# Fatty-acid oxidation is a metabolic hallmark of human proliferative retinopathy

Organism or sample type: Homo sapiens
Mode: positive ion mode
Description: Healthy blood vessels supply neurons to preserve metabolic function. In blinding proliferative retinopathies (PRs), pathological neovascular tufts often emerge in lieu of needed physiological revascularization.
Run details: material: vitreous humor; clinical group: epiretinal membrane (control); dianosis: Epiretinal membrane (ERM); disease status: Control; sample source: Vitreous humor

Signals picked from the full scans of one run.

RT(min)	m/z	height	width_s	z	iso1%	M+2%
6.18	172.956	2.3e5	10	-	-	-
6.18	174.953	9.1e4	5	-	-	-
6.18	265.023	8.7e4	6	-	-	-
6.19	100.076	4.6e5	69	-	-	-
6.19	299.306	1.6e5	4	1	17	-
6.19	601.440	1.3e5	12	2	101	-
6.19	413.266	8.9e4	9	-	-	-
6.20	87.055	5.3e5	20	-	-	-
6.20	250.178	2.8e5	25	-	-	-
6.20	131.962	1.4e5	8	-	-	-
6.20	133.960	9.1e4	5	-	-	-
6.20	233.915	8.2e4	6	-	-	-
6.20	235.913	7.9e4	6	-	-	-
6.21	121.966	9.1e5	7	-	-	-
6.21	123.964	4.2e5	7	-	-	-
6.21	86.060	3.5e5	5	-	-	-
6.21	127.073	2.0e5	4	-	-	-
6.21	187.999	1.6e5	13	-	-	-
6.21	145.979	1.4e5	7	-	-	-
6.21	319.957	8.7e4	5	-	-	-
6.21	189.997	8.1e4	11	-	-	-
6.21	246.095	8.0e4	7	-	-	-
6.22	364.121	8.8e5	3	-	-	-
6.22	189.123	2.6e5	4	-	-	-
6.22	150.058	2.5e5	4	-	-	-
6.22	245.075	2.0e5	5	-	-	-
6.22	158.190	1.5e5	4	-	-	-
6.22	202.068	1.1e5	4	-	-	-
6.23	101.071	7.8e5	4	-	-	-
6.23	295.151	1.3e6	4	1	12	8
6.23	327.207	1.9e5	3	1	24	-
6.23	214.084	1.1e5	15	-	-	-
6.23	216.196	8.3e4	5	-	-	-
6.23	272.201	7.4e4	3	-	-	-
6.24	141.001	9.4e5	4	-	-	-
6.24	162.041	2.9e5	4	-	-	-
6.24	267.170	2.9e5	3	1	20	-
6.24	279.174	7.3e4	4	-	-	-
6.24	201.123	7.3e4	10	-	-	-
6.25	415.254	2.2e5	5	1	33	-
6.25	272.259	1.9e5	4	1	21	-
6.25	637.469	1.4e5	4	2	63	-
6.26	101.071	8.0e5	2	-	-	-
6.26	124.076	9.6e4	5	-	-	-
6.26	144.175	9.4e4	4	-	-	-
6.27	262.091	5.1e5	6	1	9	-
6.27	134.033	2.1e5	3	-	-	-
6.27	144.986	1.1e5	3	-	-	-
6.28	112.051	2.2e5	4	-	-	-
6.29	271.275	3.1e5	4	1	15	-
6.29	341.353	1.7e5	4	1	30	-
6.30	623.453	1.3e5	9	2	69	-
6.31	236.178	1.3e5	4	1	21	-
6.31	82.945	9.5e4	17	-	-	-
6.31	86.096	8.1e4	3	-	-	-
6.33	102.128	1.1e5	22	-	-	-
6.34	217.107	6.4e5	7	-	-	-
6.34	142.098	3.1e5	17	-	-	-
6.34	205.080	1.3e5	23	-	-	-
6.34	227.175	1.2e5	2	-	-	-
6.34	154.072	1.1e5	5	-	-	-
6.35	141.000	9.2e5	31	-	-	-
6.35	305.158	3.7e5	25	1	8	-
6.35	134.096	1.3e5	3	-	-	-
6.35	235.169	1.1e5	17	-	-	-
6.35	157.134	9.9e4	28	-	-	-
6.36	142.123	3.2e5	30	-	-	-
6.37	217.107	5.5e5	4	-	-	-
6.37	364.122	5.5e5	2	-	-	-
6.37	295.151	5.0e5	4	1	14	8
6.37	80.948	3.4e5	19	-	-	-
6.37	184.986	1.4e5	3	-	-	-
6.37	162.041	9.5e4	4	-	-	-
6.37	125.986	2.8e5	38	-	-	-
6.37	132.077	2.7e5	5	-	-	-
6.37	162.076	1.9e5	5	-	-	-
6.37	313.321	7.8e4	4	-	-	-
6.38	146.154	9.3e4	5	-	-	-
6.38	659.482	9.1e4	5	2	90	-
6.39	279.174	1.5e5	4	-	-	-
6.40	293.084	1.2e5	6	-	-	-
6.42	100.051	1.9e5	3	-	-	-
6.42	122.033	1.8e5	4	-	-	-
6.43	165.114	5.8e5	46	-	-	-
6.43	364.122	2.2e5	2	-	-	-
6.43	202.069	1.1e5	4	-	-	-
6.43	184.986	9.0e4	4	-	-	-
6.43	128.951	8.5e4	3	-	-	-
6.43	144.066	6.9e4	3	-	-	-
6.44	140.143	7.8e4	5	-	-	-
6.45	645.466	9.9e4	7	2	89	-
6.46	149.023	6.4e5	20	-	-	-
6.46	217.107	6.0e5	6	-	-	-
6.46	298.238	1.6e5	3	1	17	-
6.46	129.052	1.5e5	10	-	-	-
6.46	214.084	9.7e4	10	-	-	-
6.46	500.839	9.4e4	5	-	-	-
6.47	482.829	9.2e4	5	1	39	-
6.47	194.115	7.1e4	15	-	-	-
6.47	234.170	7.0e4	5	-	-	-
